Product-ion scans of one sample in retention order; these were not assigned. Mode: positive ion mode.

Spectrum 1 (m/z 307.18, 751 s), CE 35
307.66: 24 | 306.81: 100

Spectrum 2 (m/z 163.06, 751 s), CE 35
162.52: 100

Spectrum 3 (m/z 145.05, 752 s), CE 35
144.54: 100

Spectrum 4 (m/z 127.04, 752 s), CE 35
126.59: 100

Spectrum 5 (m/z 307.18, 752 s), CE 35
307.67: 26 | 306.77: 100

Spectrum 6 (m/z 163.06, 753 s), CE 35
144.54: 100

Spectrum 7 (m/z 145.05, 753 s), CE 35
144.52: 100

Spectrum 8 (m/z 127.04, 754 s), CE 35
126.61: 100

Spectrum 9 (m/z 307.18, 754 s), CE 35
306.76: 100

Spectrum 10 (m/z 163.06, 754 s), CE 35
162.52: 100

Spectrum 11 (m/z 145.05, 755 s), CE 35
141.98: 100

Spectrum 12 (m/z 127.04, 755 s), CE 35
126.61: 100

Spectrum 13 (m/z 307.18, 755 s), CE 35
307.66: 30 | 306.80: 100

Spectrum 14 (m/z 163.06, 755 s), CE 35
162.53: 100

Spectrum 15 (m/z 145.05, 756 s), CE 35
144.64: 100

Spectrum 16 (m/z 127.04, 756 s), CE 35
127.52: 1 | 126.54: 100

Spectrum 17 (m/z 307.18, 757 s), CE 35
307.65: 27 | 306.80: 100

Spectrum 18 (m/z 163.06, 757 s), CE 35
144.62: 100

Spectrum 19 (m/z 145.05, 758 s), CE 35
144.63: 100

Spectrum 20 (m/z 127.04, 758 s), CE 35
126.63: 100

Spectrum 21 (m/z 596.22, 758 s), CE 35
577.73: 3 | 446.10: 4 | 426.46: 100 | 425.74: 16 | 390.52: 21 | 389.86: 2 | 372.64: 4 | 294.71: 55 | 294.07: 9 | 284.42: 6 | 264.57: 80 | 258.51: 9 | 246.62: 6 | 242.68: 3 | 240.56: 2 | 228.62: 10 | 210.62: 3

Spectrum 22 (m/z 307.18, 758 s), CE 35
307.63: 32 | 306.81: 100

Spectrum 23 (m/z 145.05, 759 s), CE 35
125.89: 100

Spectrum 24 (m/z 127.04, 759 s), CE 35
126.47: 100

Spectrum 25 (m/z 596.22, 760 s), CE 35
595.85: 4 | 577.69: 4 | 445.34: 2 | 426.39: 100 | 425.69: 15 | 390.64: 23 | 389.97: 5 | 372.57: 5 | 294.47: 61 | 284.42: 5 | 264.54: 80 | 258.73: 7 | 258.09: 3 | 246.62: 7 | 242.69: 3 | 240.49: 3 | 228.64: 10 | 210.66: 3

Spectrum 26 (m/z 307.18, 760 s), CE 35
307.65: 47 | 306.77: 100

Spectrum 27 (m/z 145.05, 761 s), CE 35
144.65: 100

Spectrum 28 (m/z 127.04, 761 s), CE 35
126.59: 100

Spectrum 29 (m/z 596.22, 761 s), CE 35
595.89: 7 | 577.79: 5 | 445.42: 2 | 426.39: 100 | 425.69: 14 | 390.62: 22 | 389.82: 4 | 372.59: 4 | 294.55: 65 | 284.33: 6 | 264.57: 73 | 258.40: 8 | 246.60: 6 | 242.69: 4 | 240.43: 3 | 228.60: 9 | 210.60: 2

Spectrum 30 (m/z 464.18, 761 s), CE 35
446.18: 22 | 445.22: 7 | 313.99: 10 | 294.49: 100 | 284.29: 25 | 283.52: 8 | 258.50: 5 | 152.60: 71

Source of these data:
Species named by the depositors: Solanum lycopersicum
Instrument: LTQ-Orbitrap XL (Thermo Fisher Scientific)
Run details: cultivar: Micro-Tom; organism: Solanum lycopersicum; ecotype: Micro-Tom; tissue: fruit; dev stage: stage 4 fruit
Project: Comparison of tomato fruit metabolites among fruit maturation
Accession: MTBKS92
